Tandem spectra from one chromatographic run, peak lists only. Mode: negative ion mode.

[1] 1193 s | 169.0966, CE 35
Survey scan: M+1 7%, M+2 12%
Dominant (over 30%)	169.0965
Intermediate (5 to 30%)	125.0957 / 71.0124
Minor (up to 5%)	142.1217 / 79.9529

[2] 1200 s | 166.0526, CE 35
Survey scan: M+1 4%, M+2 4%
Dominant (over 30%)	166.0525 / 79.9557
Intermediate (5 to 30%)	68.9941
Minor (up to 5%)	80.9634 / 122.9657 / 140.9762 / 60.9914

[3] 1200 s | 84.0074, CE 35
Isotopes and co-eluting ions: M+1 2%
Dominant (over 30%)	55.3671 / 63.0328 / 50.1856 / 56.6904 / 57.2241

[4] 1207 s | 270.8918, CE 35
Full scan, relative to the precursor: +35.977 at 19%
Dominant (over 30%)	270.8907
Intermediate (5 to 30%)	166.0529 / 252.8811 / 66.0844

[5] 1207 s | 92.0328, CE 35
Dominant (over 30%)	92.0327
Intermediate (5 to 30%)	73.0100 / 77.1057 / 65.0132 / 60.9654

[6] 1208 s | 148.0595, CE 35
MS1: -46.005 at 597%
Dominant (over 30%)	120.0652 / 74.9922 / 66.9251 / 51.9042

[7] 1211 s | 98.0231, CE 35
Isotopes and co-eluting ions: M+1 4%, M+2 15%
Dominant (over 30%)	98.0230
Intermediate (5 to 30%)	68.9941
Minor (up to 5%)	91.2425 / 60.9915 / 75.8379 / 50.3943 / 51.0931

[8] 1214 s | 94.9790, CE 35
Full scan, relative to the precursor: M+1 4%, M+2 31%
Dominant (over 30%)	76.9684 / 94.9790
Minor (up to 5%)	58.9704

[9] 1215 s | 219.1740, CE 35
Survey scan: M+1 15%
Dominant (over 30%)	219.1741
Minor (up to 5%)	94.9913

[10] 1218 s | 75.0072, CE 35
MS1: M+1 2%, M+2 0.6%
Dominant (over 30%)	75.0071
Intermediate (5 to 30%)	72.9913
Minor (up to 5%)	73.0279 / 71.0155 / 52.9432 / 51.7289

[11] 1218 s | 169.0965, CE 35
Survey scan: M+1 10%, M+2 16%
Dominant (over 30%)	169.0965
Intermediate (5 to 30%)	125.0962 / 94.9915 / 71.0120 / 81.8952 / 142.1225 / 54.0183 / 65.0193

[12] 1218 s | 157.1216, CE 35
Dominant (over 30%)	90.9697 / 157.1217 / 74.9922
Intermediate (5 to 30%)	113.0589 / 75.9928
Minor (up to 5%)	78.9572 / 113.0948 / 91.1002

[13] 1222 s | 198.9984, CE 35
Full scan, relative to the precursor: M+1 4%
Dominant (over 30%)	128.9951
Intermediate (5 to 30%)	68.9941 / 58.9923 / 154.9583 / 146.9856 / 78.9573
Minor (up to 5%)	60.9915 / 155.1068 / 180.9561 / 129.0370 / 128.9577 / 74.9923 / 90.9698

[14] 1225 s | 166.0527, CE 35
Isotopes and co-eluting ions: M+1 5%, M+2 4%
Dominant (over 30%)	166.0526 / 79.9557
Intermediate (5 to 30%)	68.9941
Minor (up to 5%)	122.9658 / 80.9635 / 140.9764 / 60.9915

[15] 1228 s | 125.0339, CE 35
Dominant (over 30%)	125.0340 / 96.1765 / 56.2984

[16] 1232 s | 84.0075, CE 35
Dominant (over 30%)	67.8517 / 63.5352 / 59.8591 / 81.6440 / 77.4866

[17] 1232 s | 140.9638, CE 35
Dominant (over 30%)	74.9921
Intermediate (5 to 30%)	75.9930 / 56.9942
Minor (up to 5%)	122.9656 / 60.9915 / 102.0532 / 67.9172 / 83.0337 / 55.8962

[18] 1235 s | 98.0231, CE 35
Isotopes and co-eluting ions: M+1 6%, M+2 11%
Dominant (over 30%)	98.0230
Minor (up to 5%)	68.9941 / 58.7634 / 61.7886 / 72.8452

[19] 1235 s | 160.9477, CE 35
Dominant (over 30%)	120.9707 / 60.9915 / 72.9680
Intermediate (5 to 30%)	94.9915 / 94.9624 / 116.9581 / 99.0429 / 139.9010 / 73.0279 / 82.0428 / 152.8823
Minor (up to 5%)	67.9513

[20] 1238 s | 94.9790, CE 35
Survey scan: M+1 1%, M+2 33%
Dominant (over 30%)	76.9683 / 94.9789
Minor (up to 5%)	58.9703

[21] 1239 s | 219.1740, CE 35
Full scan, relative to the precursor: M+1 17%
Dominant (over 30%)	219.1740
Minor (up to 5%)	78.9573 / 94.9912

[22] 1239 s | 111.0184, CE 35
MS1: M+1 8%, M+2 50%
Dominant (over 30%)	111.0184
Intermediate (5 to 30%)	99.1193 / 60.0372

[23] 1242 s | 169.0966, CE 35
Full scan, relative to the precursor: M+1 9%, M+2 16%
Dominant (over 30%)	169.0964
Intermediate (5 to 30%)	125.0953 / 142.1213 / 154.0076 / 127.1107 / 135.9884 / 69.9159 / 63.0275

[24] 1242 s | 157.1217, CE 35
Dominant (over 30%)	90.9697 / 157.1216
Intermediate (5 to 30%)	74.9921
Minor (up to 5%)	113.0588 / 78.9574 / 75.9930 / 90.9477 / 90.9935 / 60.9914 / 85.9066 / 55.9850

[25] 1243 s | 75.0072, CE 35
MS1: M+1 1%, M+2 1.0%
Dominant (over 30%)	75.0071
Minor (up to 5%)	72.9914 / 66.8218 / 59.6426

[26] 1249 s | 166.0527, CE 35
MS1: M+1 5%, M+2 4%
Dominant (over 30%)	166.0526 / 79.9557
Intermediate (5 to 30%)	68.9942 / 122.9659
Minor (up to 5%)	80.9635 / 140.9763 / 60.9915 / 79.9342

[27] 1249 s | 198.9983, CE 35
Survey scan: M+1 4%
Dominant (over 30%)	128.9950
Intermediate (5 to 30%)	68.9941 / 58.9923 / 146.9858 / 154.9578 / 78.9573
Minor (up to 5%)	130.9906 / 172.9754 / 132.9824 / 155.1062 / 180.9548 / 176.9410 / 60.9916

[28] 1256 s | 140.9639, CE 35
Dominant (over 30%)	74.9921
Minor (up to 5%)	75.9932 / 56.9944 / 140.9642 / 117.0390 / 60.9915 / 122.9668

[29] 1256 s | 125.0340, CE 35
Dominant (over 30%)	125.0338 / 117.2892 / 51.3508 / 97.3875 / 68.6818 / 61.8925 / 96.4107 / 94.1478 / 70.3341 / 68.3393 / 64.4269

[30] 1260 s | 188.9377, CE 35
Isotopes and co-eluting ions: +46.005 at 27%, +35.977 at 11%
Dominant (over 30%)	188.9376 / 56.9943
Intermediate (5 to 30%)	148.9605 / 114.9633 / 59.9837
Minor (up to 5%)	179.1702 / 162.9581 / 123.8437

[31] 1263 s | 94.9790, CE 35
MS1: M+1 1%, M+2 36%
Dominant (over 30%)	76.9684 / 94.9789
Minor (up to 5%)	58.9703

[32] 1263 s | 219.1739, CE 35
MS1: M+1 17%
Dominant (over 30%)	219.1740
Minor (up to 5%)	78.9573 / 94.9912 / 200.9011 / 192.9746

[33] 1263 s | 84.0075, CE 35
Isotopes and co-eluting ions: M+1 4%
Dominant (over 30%)	58.7607

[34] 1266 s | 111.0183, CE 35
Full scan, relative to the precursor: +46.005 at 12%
Dominant (over 30%)	111.0182 / 62.7971
Intermediate (5 to 30%)	67.1330

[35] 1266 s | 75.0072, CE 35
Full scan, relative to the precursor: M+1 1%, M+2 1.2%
Dominant (over 30%)	75.0071
Intermediate (5 to 30%)	72.9915
Minor (up to 5%)	73.0277 / 71.1477 / 67.2392

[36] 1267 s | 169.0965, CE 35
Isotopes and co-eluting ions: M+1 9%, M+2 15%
Dominant (over 30%)	169.0966
Intermediate (5 to 30%)	94.9912 / 125.0956 / 71.0372

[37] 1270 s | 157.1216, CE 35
Dominant (over 30%)	90.9697 / 157.1217
Intermediate (5 to 30%)	74.9922
Minor (up to 5%)	113.0590 / 78.9572 / 75.9930 / 90.9914 / 113.0957 / 95.9650 / 106.9835

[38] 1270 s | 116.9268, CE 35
Dominant (over 30%)	116.9268 / 60.9915
Intermediate (5 to 30%)	72.9681 / 73.0279 / 99.9240
Minor (up to 5%)	59.0121 / 99.0068 / 71.0485 / 74.9921 / 94.0170 / 99.0292 / 97.9298 / 69.8964

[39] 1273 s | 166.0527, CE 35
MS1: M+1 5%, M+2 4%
Dominant (over 30%)	166.0526 / 79.9556
Intermediate (5 to 30%)	68.9941
Minor (up to 5%)	122.9658 / 80.9636 / 140.9762 / 60.9915 / 79.9349

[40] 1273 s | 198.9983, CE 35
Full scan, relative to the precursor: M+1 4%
Dominant (over 30%)	128.9951
Intermediate (5 to 30%)	68.9941 / 58.9923 / 146.9859 / 154.9579 / 78.9572
Minor (up to 5%)	172.9745 / 180.9543 / 132.9821 / 90.9695 / 183.8556 / 163.0684 / 163.9152 / 171.1773

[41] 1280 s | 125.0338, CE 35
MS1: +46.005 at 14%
Dominant (over 30%)	125.0336 / 75.3573 / 66.2967 / 85.2094 / 79.0292 / 84.5626 / 51.6999 / 64.7163

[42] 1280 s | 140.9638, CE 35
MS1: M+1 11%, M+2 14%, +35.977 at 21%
Dominant (over 30%)	74.9921
Minor (up to 5%)	75.9928 / 56.9943 / 140.9641 / 122.9655 / 134.8863 / 97.9296

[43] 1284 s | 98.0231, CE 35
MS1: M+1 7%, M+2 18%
Dominant (over 30%)	98.0231
Minor (up to 5%)	91.2418 / 60.9915 / 68.9941 / 66.5920

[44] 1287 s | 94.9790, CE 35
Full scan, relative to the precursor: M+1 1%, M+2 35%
Dominant (over 30%)	76.9683 / 94.9789
Minor (up to 5%)	58.9703

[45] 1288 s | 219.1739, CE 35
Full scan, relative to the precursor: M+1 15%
Dominant (over 30%)	219.1739
Minor (up to 5%)	78.9573 / 94.9911 / 200.9012

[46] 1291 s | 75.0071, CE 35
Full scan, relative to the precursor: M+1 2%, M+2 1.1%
Dominant (over 30%)	75.0071
Intermediate (5 to 30%)	72.9916
Minor (up to 5%)	65.6075 / 60.0348 / 51.6790

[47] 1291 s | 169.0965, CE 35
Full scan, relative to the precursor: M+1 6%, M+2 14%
Dominant (over 30%)	169.0964
Intermediate (5 to 30%)	125.0958 / 94.9912 / 150.9365 / 71.0122

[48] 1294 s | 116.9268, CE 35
Dominant (over 30%)	116.9268 / 60.9915
Intermediate (5 to 30%)	73.0279 / 99.9241 / 72.9681
Minor (up to 5%)	59.0122 / 99.0071 / 74.9919

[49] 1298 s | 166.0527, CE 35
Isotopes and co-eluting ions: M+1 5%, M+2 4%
Dominant (over 30%)	166.0526 / 79.9557
Intermediate (5 to 30%)	68.9941
Minor (up to 5%)	80.9635 / 122.9657 / 140.9762 / 60.9915

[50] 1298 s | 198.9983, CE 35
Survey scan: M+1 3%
Dominant (over 30%)	128.9951
Intermediate (5 to 30%)	68.9942 / 58.9923 / 154.9584 / 146.9857 / 78.9574
Minor (up to 5%)	172.9744 / 132.9828 / 139.9397 / 74.9921 / 128.9570 / 189.9075

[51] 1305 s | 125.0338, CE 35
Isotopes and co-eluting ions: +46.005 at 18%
Dominant (over 30%)	125.0338 / 111.1473 / 106.0544

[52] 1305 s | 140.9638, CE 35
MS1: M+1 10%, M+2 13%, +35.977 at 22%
Dominant (over 30%)	74.9922
Intermediate (5 to 30%)	75.9929
Minor (up to 5%)	56.9942 / 140.9640 / 117.0389 / 60.9915 / 122.9655 / 99.9210 / 84.0155

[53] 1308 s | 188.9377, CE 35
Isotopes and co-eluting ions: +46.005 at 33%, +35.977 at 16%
Dominant (over 30%)	188.9375 / 56.9942 / 148.9604
Intermediate (5 to 30%)	114.9633 / 59.9838 / 162.9585 / 74.9921
Minor (up to 5%)	75.9269

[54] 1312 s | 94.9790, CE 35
Dominant (over 30%)	76.9684 / 94.9790
Minor (up to 5%)	58.9703 / 77.9679

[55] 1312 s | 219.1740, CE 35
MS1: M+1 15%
Dominant (over 30%)	219.1740
Minor (up to 5%)	94.9915 / 78.9571 / 200.9014

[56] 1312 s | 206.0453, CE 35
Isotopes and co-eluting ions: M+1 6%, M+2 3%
Dominant (over 30%)	166.0526
Intermediate (5 to 30%)	188.9380 / 79.9558 / 74.9922 / 56.9942
Minor (up to 5%)	140.9636

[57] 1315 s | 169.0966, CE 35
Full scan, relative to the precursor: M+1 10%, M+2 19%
Dominant (over 30%)	169.0967
Intermediate (5 to 30%)	125.0953 / 94.9913 / 71.0120 / 53.9559

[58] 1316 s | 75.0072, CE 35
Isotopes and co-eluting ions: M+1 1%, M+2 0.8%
Dominant (over 30%)	75.0071
Minor (up to 5%)	72.9917 / 63.0631 / 68.1739 / 57.9837 / 51.0443

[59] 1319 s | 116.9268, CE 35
Dominant (over 30%)	116.9268 / 60.9915
Intermediate (5 to 30%)	73.0279 / 99.9240 / 72.9681
Minor (up to 5%)	74.9919 / 71.0485 / 59.0123 / 99.0072 / 75.0167 / 54.0850

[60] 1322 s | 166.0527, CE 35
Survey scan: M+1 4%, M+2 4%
Dominant (over 30%)	166.0525 / 79.9556
Intermediate (5 to 30%)	68.9941
Minor (up to 5%)	80.9635 / 122.9658 / 140.9763 / 60.9915

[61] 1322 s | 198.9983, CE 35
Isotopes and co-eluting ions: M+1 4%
Dominant (over 30%)	128.9951
Intermediate (5 to 30%)	68.9941 / 58.9923 / 146.9858 / 154.9579 / 78.9573
Minor (up to 5%)	132.9824 / 176.9395 / 172.9747 / 154.9407 / 130.9912 / 74.0891 / 184.0881 / 74.9923

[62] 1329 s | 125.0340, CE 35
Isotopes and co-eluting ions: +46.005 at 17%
Dominant (over 30%)	125.0336 / 96.9474 / 67.9177

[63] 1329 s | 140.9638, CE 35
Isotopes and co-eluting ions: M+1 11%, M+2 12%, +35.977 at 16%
Dominant (over 30%)	74.9921
Intermediate (5 to 30%)	75.9929
Minor (up to 5%)	56.9942 / 140.9636 / 90.9007 / 117.0392

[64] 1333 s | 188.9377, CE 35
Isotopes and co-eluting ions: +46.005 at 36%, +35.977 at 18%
Dominant (over 30%)	188.9377 / 56.9942 / 148.9603
Intermediate (5 to 30%)	114.9632 / 74.9918 / 59.9837 / 110.0644
Minor (up to 5%)	177.8345 / 101.1112

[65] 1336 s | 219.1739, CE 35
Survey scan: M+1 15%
Dominant (over 30%)	219.1740
Minor (up to 5%)	78.9576

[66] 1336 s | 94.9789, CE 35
Dominant (over 30%)	76.9683 / 94.9789
Minor (up to 5%)	58.9703

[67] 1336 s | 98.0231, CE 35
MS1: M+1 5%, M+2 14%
Dominant (over 30%)	98.0230
Minor (up to 5%)	60.9917 / 85.9780 / 70.0281 / 74.0100

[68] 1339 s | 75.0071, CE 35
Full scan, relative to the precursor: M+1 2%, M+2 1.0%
Dominant (over 30%)	75.0070
Intermediate (5 to 30%)	72.9915
Minor (up to 5%)	54.2017 / 56.3909

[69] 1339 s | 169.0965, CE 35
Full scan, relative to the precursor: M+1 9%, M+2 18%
Dominant (over 30%)	169.0967
Intermediate (5 to 30%)	125.0955 / 94.9913 / 78.9572 / 74.0539 / 58.0373

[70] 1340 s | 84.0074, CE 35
Dominant (over 30%)	68.5909 / 54.2271 / 59.5886 / 58.5232

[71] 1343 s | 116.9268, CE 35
Dominant (over 30%)	116.9268 / 60.9915
Intermediate (5 to 30%)	73.0278 / 99.9240 / 72.9681
Minor (up to 5%)	59.0122 / 74.9921 / 99.0070 / 71.0485 / 57.9331

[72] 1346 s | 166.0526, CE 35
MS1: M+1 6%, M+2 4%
Dominant (over 30%)	166.0526 / 79.9557
Intermediate (5 to 30%)	68.9941
Minor (up to 5%)	122.9659 / 80.9636 / 140.9764 / 60.9915

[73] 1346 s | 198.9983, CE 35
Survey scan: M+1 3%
Dominant (over 30%)	128.9951
Intermediate (5 to 30%)	68.9941 / 58.9923 / 154.9582 / 146.9857 / 78.9574
Minor (up to 5%)	172.9753 / 74.9919 / 130.9913 / 132.9822 / 84.9250

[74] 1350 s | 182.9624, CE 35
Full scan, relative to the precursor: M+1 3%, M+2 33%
Dominant (over 30%)	112.9595
Intermediate (5 to 30%)	182.9629
Minor (up to 5%)	112.9837 / 68.9941 / 138.9396 / 76.9896

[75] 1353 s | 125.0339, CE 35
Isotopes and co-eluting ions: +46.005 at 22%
Dominant (over 30%)	125.0341 / 97.1612 / 64.4402 / 61.8035

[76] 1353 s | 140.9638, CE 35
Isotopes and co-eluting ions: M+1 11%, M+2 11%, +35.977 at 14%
Dominant (over 30%)	74.9921
Intermediate (5 to 30%)	75.9929
Minor (up to 5%)	56.9943 / 122.9662 / 140.9642 / 63.9622 / 57.0380 / 70.9220

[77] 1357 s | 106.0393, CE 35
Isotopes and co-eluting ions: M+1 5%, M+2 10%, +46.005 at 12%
Dominant (over 30%)	106.0393
Intermediate (5 to 30%)	65.0128 / 103.9187

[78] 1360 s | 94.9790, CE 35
Dominant (over 30%)	76.9684 / 94.9789
Minor (up to 5%)	58.9704

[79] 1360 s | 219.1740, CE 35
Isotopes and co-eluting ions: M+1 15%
Dominant (over 30%)	219.1740
Minor (up to 5%)	200.9015

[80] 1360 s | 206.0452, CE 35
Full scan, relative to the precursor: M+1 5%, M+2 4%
Dominant (over 30%)	166.0526
Intermediate (5 to 30%)	74.9921 / 188.9379 / 79.9557
Minor (up to 5%)	56.9943 / 140.9636 / 162.9588 / 92.1114

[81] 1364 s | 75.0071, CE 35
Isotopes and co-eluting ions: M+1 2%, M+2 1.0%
Dominant (over 30%)	75.0071
Intermediate (5 to 30%)	72.9915
Minor (up to 5%)	55.2839 / 57.1182 / 50.9790 / 61.3665 / 51.4466 / 66.9644

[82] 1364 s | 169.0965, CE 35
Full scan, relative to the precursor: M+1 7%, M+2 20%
Dominant (over 30%)	169.0964
Intermediate (5 to 30%)	125.0952

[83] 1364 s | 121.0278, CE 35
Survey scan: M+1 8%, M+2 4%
Dominant (over 30%)	94.9913 / 121.0278
Intermediate (5 to 30%)	93.0329
Minor (up to 5%)	79.9557 / 94.0277 / 67.0092

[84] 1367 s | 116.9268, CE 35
Dominant (over 30%)	116.9267
Intermediate (5 to 30%)	60.9915 / 99.9240 / 73.0279 / 72.9681
Minor (up to 5%)	59.0122 / 71.0483 / 71.9894

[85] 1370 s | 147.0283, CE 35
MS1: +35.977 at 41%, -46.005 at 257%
Dominant (over 30%)	147.0279 / 120.0644 / 89.0480 / 69.0308 / 68.9869

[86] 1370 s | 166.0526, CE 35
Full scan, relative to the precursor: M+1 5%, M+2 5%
Dominant (over 30%)	166.0525 / 79.9556
Intermediate (5 to 30%)	68.9941
Minor (up to 5%)	80.9634 / 122.9657 / 140.9763 / 79.9765

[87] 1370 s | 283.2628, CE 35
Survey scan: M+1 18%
Dominant (over 30%)	283.2628
Minor (up to 5%)	166.0520

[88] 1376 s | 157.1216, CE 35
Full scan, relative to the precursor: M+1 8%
Dominant (over 30%)	157.1217 / 90.9696
Intermediate (5 to 30%)	113.0593 / 74.9920
Minor (up to 5%)	113.0960

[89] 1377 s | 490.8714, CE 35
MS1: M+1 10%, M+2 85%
Dominant (over 30%)	60.9915
Minor (up to 5%)	418.2550 / 112.8680 / 75.0352

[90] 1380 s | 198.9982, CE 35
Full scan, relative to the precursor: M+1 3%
Dominant (over 30%)	128.9951
Intermediate (5 to 30%)	68.9941 / 58.9923 / 146.9855 / 154.9587
Minor (up to 5%)	78.9576 / 130.9909 / 137.0952 / 128.9562 / 55.9434

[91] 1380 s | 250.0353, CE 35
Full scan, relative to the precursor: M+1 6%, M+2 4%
Dominant (over 30%)	166.0526
Minor (up to 5%)	79.9559 / 214.9247 / 166.0320 / 206.0449 / 116.0649 / 166.1048 / 113.1153

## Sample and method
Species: Mus musculus
Instrument: Thermo Q Exactive Orbitrap
Health: normal pregnancy (euglycemic)
Material: fetal brain
Time: embryonic day 12
Genotype: wild type dam
Treatment: 13C-glucose infusion of dam for 3 hours
Sample: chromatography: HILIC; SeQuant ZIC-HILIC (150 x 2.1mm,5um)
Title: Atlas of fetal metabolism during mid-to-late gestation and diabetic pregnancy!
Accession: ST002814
